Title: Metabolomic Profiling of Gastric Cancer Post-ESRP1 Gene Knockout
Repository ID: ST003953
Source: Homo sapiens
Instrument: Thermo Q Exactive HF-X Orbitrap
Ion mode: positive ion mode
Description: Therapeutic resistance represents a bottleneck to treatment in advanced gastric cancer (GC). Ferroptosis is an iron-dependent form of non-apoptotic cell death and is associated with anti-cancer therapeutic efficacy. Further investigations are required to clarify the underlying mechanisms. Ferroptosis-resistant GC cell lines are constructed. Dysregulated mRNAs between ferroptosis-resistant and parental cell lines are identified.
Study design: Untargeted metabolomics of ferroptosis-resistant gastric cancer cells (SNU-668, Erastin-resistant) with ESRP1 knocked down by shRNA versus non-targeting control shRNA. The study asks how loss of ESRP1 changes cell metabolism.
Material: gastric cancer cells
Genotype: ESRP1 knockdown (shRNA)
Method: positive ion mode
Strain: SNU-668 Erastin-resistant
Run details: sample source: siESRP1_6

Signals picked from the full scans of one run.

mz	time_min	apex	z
101.977	7.56	8.3e6	-
274.988	7.56	7.2e6	-
398.937	7.56	6.9e6	1
221.942	7.56	5.3e6	-
272.991	7.56	5.1e6	-
222.962	7.56	4.9e6	-
415.293	7.56	4.6e6	-
273.967	7.56	4.1e6	-
205.067	7.56	4.0e6	-
248.020	7.56	3.8e6	-
340.878	7.56	3.7e6	3
275.955	7.56	3.7e6	-
404.929	7.56	3.3e6	-
379.917	7.56	3.0e6	-
199.076	7.56	3.0e6	-
357.911	7.56	2.9e6	-
384.772	7.56	2.7e6	-
381.904	7.56	2.7e6	-
442.161	7.56	2.6e6	-
137.022	7.56	2.6e6	-
322.005	7.56	2.5e6	-
254.937	7.56	2.4e6	-
314.017	7.57	1.4e7	1
236.926	7.57	1.3e7	1
205.058	7.57	1.2e7	-
417.968	7.57	1.1e7	-
438.997	7.57	1.0e7	1
261.948	7.57	9.2e6	-
192.647	7.57	8.4e6	2
219.074	7.57	8.1e6	-
203.931	7.57	7.6e6	-
205.929	7.57	6.7e6	-
200.043	7.57	5.4e6	-
185.030	7.57	5.3e6	-
423.960	7.57	5.3e6	-
119.988	7.57	5.2e6	-
292.009	7.57	5.1e6	-
277.952	7.57	5.1e6	-
226.992	7.57	4.7e6	-
324.046	7.57	4.1e6	-
438.001	7.57	3.9e6	-
359.908	7.57	3.4e6	-
158.022	7.57	3.4e6	-
312.036	7.57	3.2e6	-
442.992	7.57	3.2e6	-
281.999	7.57	3.1e6	-
289.011	7.57	3.0e6	-
145.009	7.57	2.8e6	-
264.965	7.57	2.8e6	-
199.048	7.57	2.3e6	-
136.001	7.57	2.2e6	-
294.006	7.57	2.0e6	-
195.063	7.57	1.8e6	-
291.008	7.58	1.4e7	-
400.934	7.58	1.4e7	1
239.126	7.58	1.1e7	-
144.004	7.58	8.9e6	-
204.062	7.58	8.2e6	-
186.028	7.58	7.4e6	-
164.032	7.58	7.0e6	-
241.123	7.58	6.0e6	-
94.029	7.58	5.3e6	-
377.919	7.58	5.1e6	-
310.038	7.58	4.9e6	-
224.960	7.58	4.7e6	-
335.045	7.58	4.2e6	-
223.939	7.58	3.9e6	-
119.011	7.58	3.7e6	-
218.079	7.58	3.6e6	-
307.012	7.58	3.0e6	-
221.072	7.58	2.9e6	-
145.001	7.59	1.1e7	-
170.023	7.59	9.0e6	-
181.065	7.59	6.4e6	-
197.079	7.59	5.4e6	-
369.937	7.59	5.1e6	-
189.054	7.59	4.9e6	-
163.035	7.59	4.8e6	-
288.015	7.59	4.0e6	-
179.049	7.59	3.9e6	-
402.000	7.59	3.2e6	-
226.092	7.59	2.7e6	-
348.909	7.59	2.3e6	-
172.133	7.59	7.9e6	-
225.145	7.59	6.9e6	-
207.670	7.59	4.1e6	-
371.934	7.59	3.4e6	-
352.251	7.59	2.9e6	-
388.968	7.59	2.7e6	-
320.067	7.59	1.9e6	-
258.981	7.60	1.2e7	-
92.053	7.60	1.0e7	-
301.036	7.60	7.3e6	1
232.991	7.60	6.4e6	-
297.043	7.60	5.0e6	-
184.102	7.60	4.7e6	-
349.974	7.60	4.5e6	-
234.989	7.60	4.0e6	-
252.999	7.60	3.7e6	-
392.282	7.60	3.2e6	-
172.934	7.60	3.0e6	-
181.107	7.60	2.2e6	-
102.553	7.61	1.4e7	-
198.085	7.61	1.3e7	-
213.960	7.61	9.2e6	-
203.129	7.61	7.8e6	-
251.001	7.61	7.5e6	-
282.005	7.61	6.5e6	-
215.957	7.61	6.3e6	-
351.971	7.61	5.9e6	-
405.894	7.61	5.8e6	-
403.896	7.61	5.5e6	-
112.566	7.61	5.1e6	-
162.079	7.61	5.0e6	-
244.176	7.61	4.9e6	-
104.049	7.61	4.9e6	-
92.043	7.61	4.5e6	-
377.969	7.61	3.3e6	-
111.061	7.61	2.8e6	-
415.923	7.62	8.0e6	-
204.126	7.62	7.9e6	-
160.551	7.62	7.6e6	-
187.081	7.62	7.5e6	-
207.108	7.62	6.8e6	-
114.559	7.62	5.9e6	-
414.927	7.62	5.5e6	-
115.012	7.62	5.3e6	-
360.002	7.62	4.6e6	-
176.089	7.62	4.6e6	-
275.082	7.62	4.0e6	-
422.928	7.62	3.6e6	-
148.051	7.62	3.6e6	-
206.114	7.62	3.4e6	-
385.930	7.62	3.0e6	-
488.877	7.62	2.7e6	-
362.000	7.62	2.5e6	-
73.029	7.62	2.4e6	-
244.998	7.62	2.3e6	-
299.945	7.62	1.2e7	-
97.001	7.62	9.0e6	-
288.041	7.62	8.3e6	-
424.955	7.62	8.2e6	-
318.976	7.62	7.7e6	-
139.028	7.62	7.1e6	-
311.971	7.62	6.6e6	-
158.066	7.62	6.6e6	-
249.154	7.62	6.0e6	-
140.526	7.62	5.7e6	-
166.064	7.62	5.5e6	-
92.542	7.62	5.5e6	-
432.957	7.62	5.2e6	-
182.103	7.62	5.1e6	-
444.985	7.62	4.9e6	-
434.954	7.62	4.9e6	1
395.960	7.62	4.5e6	-
398.026	7.62	4.1e6	-
258.919	7.62	4.1e6	-
387.928	7.62	3.0e6	-
238.021	7.62	2.9e6	-
201.133	7.62	2.3e6	-
210.128	7.62	2.1e6	-
182.963	7.63	1.4e7	1
83.015	7.63	1.3e7	-
423.954	7.63	1.3e7	-
99.029	7.63	1.1e7	-
329.005	7.63	9.9e6	-
256.051	7.63	9.7e6	-
181.082	7.63	9.0e6	-
84.038	7.63	8.6e6	-
71.030	7.63	8.3e6	-
244.021	7.63	8.2e6	-
245.017	7.63	7.8e6	-
111.012	7.63	7.7e6	-
425.952	7.63	7.5e6	-
101.045	7.63	7.2e6	-
130.522	7.63	6.8e6	-
157.071	7.63	6.3e6	-
131.037	7.63	6.1e6	-
217.116	7.63	6.1e6	-
149.043	7.63	5.8e6	-
179.113	7.63	5.8e6	-
228.057	7.63	5.3e6	-
113.076	7.63	5.1e6	-
184.082	7.63	4.6e6	-
151.536	7.63	4.3e6	-
181.031	7.63	4.2e6	-
337.969	7.63	4.2e6	-
89.545	7.63	4.1e6	-
200.062	7.63	3.9e6	-
443.986	7.63	3.9e6	-
177.097	7.63	3.8e6	-
417.921	7.63	3.7e6	-
167.085	7.63	3.5e6	-
75.033	7.63	3.4e6	-
312.972	7.63	3.3e6	-
319.978	7.63	2.9e6	-
258.048	7.63	2.9e6	-
460.882	7.63	2.8e6	-
276.023	7.63	2.5e6	-
464.234	7.63	2.3e6	-
